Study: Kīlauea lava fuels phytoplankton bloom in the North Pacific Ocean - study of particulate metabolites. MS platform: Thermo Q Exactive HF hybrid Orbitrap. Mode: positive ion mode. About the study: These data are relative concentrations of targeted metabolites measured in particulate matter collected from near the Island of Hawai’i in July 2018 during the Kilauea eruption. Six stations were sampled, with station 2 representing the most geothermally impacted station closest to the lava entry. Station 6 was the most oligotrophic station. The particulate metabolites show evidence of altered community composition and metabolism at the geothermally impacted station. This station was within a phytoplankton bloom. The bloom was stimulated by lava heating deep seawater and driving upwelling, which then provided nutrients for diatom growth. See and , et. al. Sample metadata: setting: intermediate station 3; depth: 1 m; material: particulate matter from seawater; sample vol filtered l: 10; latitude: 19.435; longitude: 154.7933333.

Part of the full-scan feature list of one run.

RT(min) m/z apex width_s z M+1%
2.76 214.115 4.4e4 9 - -
2.76 222.593 4.1e4 3 - -
2.77 173.959 3.9e4 14 - -
2.78 141.055 3.8e4 20 - -
2.79 371.228 3.3e5 4 1 20
2.79 393.210 2.6e5 4 1 16
2.79 416.286 1.7e5 5 - -
2.79 180.575 4.5e4 5 - -
2.81 417.289 3.8e4 5 - -
2.82 94.546 1.3e5 6 - -
2.82 230.085 3.6e4 108 - -
2.83 328.223 1.1e5 5 - -
2.83 295.165 5.9e4 4 - -
2.84 200.991 4.7e4 6 - -
2.87 172.996 3.6e4 6 - -
2.90 158.003 8.9e5 1 - -
2.90 222.593 3.5e4 2 - -
2.90 402.234 1.5e5 4 - -
2.90 329.134 7.1e4 4 - -
2.91 99.014 8.1e4 6 - -
2.91 171.102 7.7e4 19 - -
2.91 180.575 4.4e4 4 - -
2.91 142.996 6.1e4 37 - -
2.91 146.093 4.8e4 4 - -
2.92 215.087 1.4e5 119 - -
2.92 260.151 6.1e4 25 - -
2.92 160.018 3.7e4 4 - -
2.92 97.065 1.1e5 92 - -
2.93 176.554 3.9e5 21 - -
2.93 160.023 9.1e4 25 - -
2.93 354.033 7.1e4 22 - -
2.93 200.991 5.2e4 6 - -
2.93 263.926 4.8e4 133 - -
2.93 298.042 4.2e4 32 - -
2.93 179.107 3.5e4 39 - -
2.93 231.116 6.6e5 119 - -
2.93 259.148 4.1e5 119 - -
2.93 142.004 8.8e4 135 - -
2.93 134.064 8.5e4 4 - -
2.93 229.072 6.2e4 195 - -
2.93 222.591 5.1e4 11 - -
2.93 180.574 4.9e4 8 - -
2.93 111.522 4.8e4 8 - -
2.93 274.122 3.8e4 32 - -
2.94 255.011 8.9e4 27 - -
2.94 141.984 7.0e4 13 - -
2.94 340.072 4.0e4 40 - -
2.94 233.112 3.9e4 30 - -
2.95 255.944 8.1e4 184 - -
2.95 155.975 3.5e4 66 - -
2.96 111.021 5.0e5 42 - -
2.96 100.510 9.8e4 130 - -
2.96 141.983 8.0e4 5 - -
2.96 232.120 7.7e4 57 - -
2.96 316.053 6.1e4 22 - -
2.96 345.145 3.7e4 3 - -
2.97 195.088 1.1e5 414 - -
2.97 159.011 6.5e4 24 - -
2.97 165.046 3.8e4 11 - -
2.97 220.083 3.5e4 3 - -
2.98 163.133 1.5e5 7 - -
2.98 111.522 5.3e4 3 - -
2.98 200.991 4.7e4 7 - -
2.98 98.985 8.6e4 6 - -
2.98 189.060 4.3e4 21 - -
2.99 185.115 7.7e4 5 - -
2.99 190.032 2.5e5 4 1 16
2.99 207.059 1.2e5 4 - -
2.99 213.283 5.9e4 12 - -
2.99 184.540 5.3e4 23 - -
2.99 229.041 4.1e4 3 - -
3.00 252.117 7.0e4 4 - -
3.00 214.900 6.3e4 12 - -
3.01 99.513 2.1e5 144 - -
3.01 132.004 9.3e4 380 - -
3.01 171.102 5.5e4 2 - -
3.02 215.090 2.6e5 61 - -
3.02 117.960 8.2e4 137 - -
3.02 150.014 3.2e5 204 - -
3.02 325.176 1.6e5 4 - -
3.02 133.975 6.2e4 134 - -
3.03 102.013 1.8e5 191 - -
3.03 416.213 7.7e4 5 - -
3.03 222.592 5.3e4 23 - -
3.03 154.967 3.8e4 48 - -
3.03 197.097 8.1e4 2 - -
3.03 140.996 3.7e4 74 - -
3.04 141.984 7.6e4 3 - -
3.04 111.522 5.0e4 5 - -
3.05 181.086 3.5e4 25 - -
3.05 173.960 3.8e4 53 - -
3.05 213.925 3.6e4 27 - -
3.06 151.092 2.1e5 4 1 11
3.06 159.030 1.2e5 130 - -
3.06 228.105 6.3e4 96 - -
3.06 98.014 4.4e4 56 - -
3.06 180.575 4.2e4 10 - -
3.07 219.079 6.5e4 4 - -
3.07 222.593 4.5e4 3 - -
3.07 197.097 2.3e5 4 - -
